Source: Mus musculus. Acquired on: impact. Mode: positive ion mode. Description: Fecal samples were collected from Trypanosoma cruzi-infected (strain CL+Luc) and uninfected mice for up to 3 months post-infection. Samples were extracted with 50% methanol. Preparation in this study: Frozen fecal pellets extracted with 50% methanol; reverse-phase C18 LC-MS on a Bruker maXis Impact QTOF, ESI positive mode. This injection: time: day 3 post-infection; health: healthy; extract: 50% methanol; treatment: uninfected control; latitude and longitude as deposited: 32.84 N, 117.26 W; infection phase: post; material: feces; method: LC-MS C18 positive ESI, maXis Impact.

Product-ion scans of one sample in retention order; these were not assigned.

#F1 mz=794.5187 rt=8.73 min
Abundant (>30%): m/z 794.524
Less abundant (10-30%): m/z 117.094,175.136,186.127
Low abundance (<10%): m/z 103.044,115.081,157.126,447.299,521.301,753.455

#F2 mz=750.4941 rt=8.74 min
Abundant (>30%): m/z 750.494
Less abundant (10-30%): m/z 747.490,747.823
Low abundance (<10%): m/z 117.095,175.136,313.199,389.259,505.332,748.154,748.492

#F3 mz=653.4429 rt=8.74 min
Abundant (>30%): m/z 99.085,115.080,117.094,133.091,157.128,175.137,233.179,505.327,650.419,651.418

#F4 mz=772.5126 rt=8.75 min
Abundant (>30%): m/z 772.508
Less abundant (10-30%): m/z 175.135
Low abundance (<10%): m/z 99.085,115.078,117.095,157.126,186.124,389.251,447.298,767.476

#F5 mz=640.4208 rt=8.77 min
Abundant (>30%): m/z 640.422
Less abundant (10-30%): m/z 117.094,133.091,175.137,389.252,447.295
Low abundance (<10%): m/z 87.050,157.126,177.116,637.415

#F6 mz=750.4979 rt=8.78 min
Abundant (>30%): m/z 750.496
Less abundant (10-30%): m/z 117.096,747.482,747.822,748.161
Low abundance (<10%): m/z 157.127,175.137,186.129,505.333,748.494

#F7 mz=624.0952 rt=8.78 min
Abundant (>30%): m/z 622.029
Less abundant (10-30%): m/z 87.049,117.095,133.087,175.138,389.252,447.289,505.340,540.004,621.411

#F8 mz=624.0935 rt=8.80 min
Abundant (>30%): m/z 117.095,175.136,389.252,505.335,621.423,622.033
Less abundant (10-30%): m/z 133.091,331.213,437.236,447.290

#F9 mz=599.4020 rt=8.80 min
Abundant (>30%): m/z 596.060,596.394,596.727
Less abundant (10-30%): m/z 103.044,117.093,133.091,175.137,389.245,447.294,505.333

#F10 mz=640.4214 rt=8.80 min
Abundant (>30%): m/z 640.419
Less abundant (10-30%): m/z 117.095,389.252
Low abundance (<10%): m/z 175.137,331.213,447.293,505.332,597.355,621.423,637.687

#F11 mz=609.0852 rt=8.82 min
Abundant (>30%): m/z 87.049,99.084,117.095,175.135,177.114,313.199,389.251,447.291,505.335,509.301

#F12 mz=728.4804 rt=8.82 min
Abundant (>30%): m/z 728.481
Less abundant (10-30%): m/z 117.095
Low abundance (<10%): m/z 157.108,157.128,175.134,186.127,233.178,389.255,447.292,679.424

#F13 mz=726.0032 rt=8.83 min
Abundant (>30%): m/z 99.085,117.096,175.136,563.342
Less abundant (10-30%): m/z 166.132,233.177,389.256,447.265,505.340,679.427

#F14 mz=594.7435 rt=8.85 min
Abundant (>30%): m/z 89.067,115.078,117.096,133.091,175.138,233.181,389.255,447.292,505.328,581.356

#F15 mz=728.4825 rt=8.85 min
Abundant (>30%): m/z 728.483
Less abundant (10-30%): m/z 117.094
Low abundance (<10%): m/z 87.049,99.085,115.080,157.107,175.136,186.126,233.177,447.297

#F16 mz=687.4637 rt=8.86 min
Abundant (>30%): m/z 89.063,99.085,115.079,117.095,175.139,505.331,551.346,629.423,629.763,681.431

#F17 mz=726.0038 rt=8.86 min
Abundant (>30%): m/z 99.085,117.096,175.136,233.178,447.293,722.497,722.803,722.995
Less abundant (10-30%): m/z 447.257,505.333

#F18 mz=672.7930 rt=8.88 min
Abundant (>30%): m/z 670.458,670.960
Less abundant (10-30%): m/z 117.095,133.090,175.136,669.445,669.951
Low abundance (<10%): m/z 89.065,233.175,389.257

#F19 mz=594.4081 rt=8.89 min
Abundant (>30%): m/z 117.095,175.136,331.214,349.186,389.245,447.292,505.330,563.372,581.346,592.122

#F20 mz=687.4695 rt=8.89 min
Abundant (>30%): m/z 115.080,117.094,133.091,157.126,175.136,389.255,447.294,629.427,629.755,685.433

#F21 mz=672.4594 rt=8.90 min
Abundant (>30%): m/z 669.442,670.458
Less abundant (10-30%): m/z 87.048,117.095,133.090,175.137,177.115,389.252,419.260,669.952

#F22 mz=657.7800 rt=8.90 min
Abundant (>30%): m/z 87.050,117.095,133.090,144.081,157.127,175.136,447.296,654.757
Less abundant (10-30%): m/z 89.066,389.245

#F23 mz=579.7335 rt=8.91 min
Abundant (>30%): m/z 117.095,313.201,363.197,389.253,447.290
Less abundant (10-30%): m/z 115.080,175.133,421.245,479.287,505.339

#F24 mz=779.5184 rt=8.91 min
Abundant (>30%): m/z 779.519
Less abundant (10-30%): m/z 117.096
Low abundance (<10%): m/z 99.086,108.091,157.125,175.135,233.177,389.252,447.293,505.335

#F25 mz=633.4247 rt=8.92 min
Abundant (>30%): m/z 117.095,175.136,389.251,630.082,630.416,630.747
Less abundant (10-30%): m/z 99.085,505.332,631.084,631.405

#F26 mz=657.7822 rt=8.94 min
Abundant (>30%): m/z 117.095,133.089,175.136,233.176,389.251,447.294,505.324,563.372,621.415,655.407

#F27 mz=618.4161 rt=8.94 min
Abundant (>30%): m/z 103.044,117.096,175.136,363.164,389.254,447.295,505.339,615.404,615.733,616.073

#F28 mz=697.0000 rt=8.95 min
Abundant (>30%): m/z 87.049,117.095,175.135,233.177,313.201,389.254,447.293,505.334,563.377,621.418

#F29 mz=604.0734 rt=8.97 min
Abundant (>30%): m/z 87.049,117.095,313.199,389.252,432.247,447.284,505.332,600.729,601.061,601.400

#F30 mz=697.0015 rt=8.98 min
Abundant (>30%): m/z 99.085,117.095,157.125,175.135,233.176,389.255,447.294,505.336,563.376,693.794
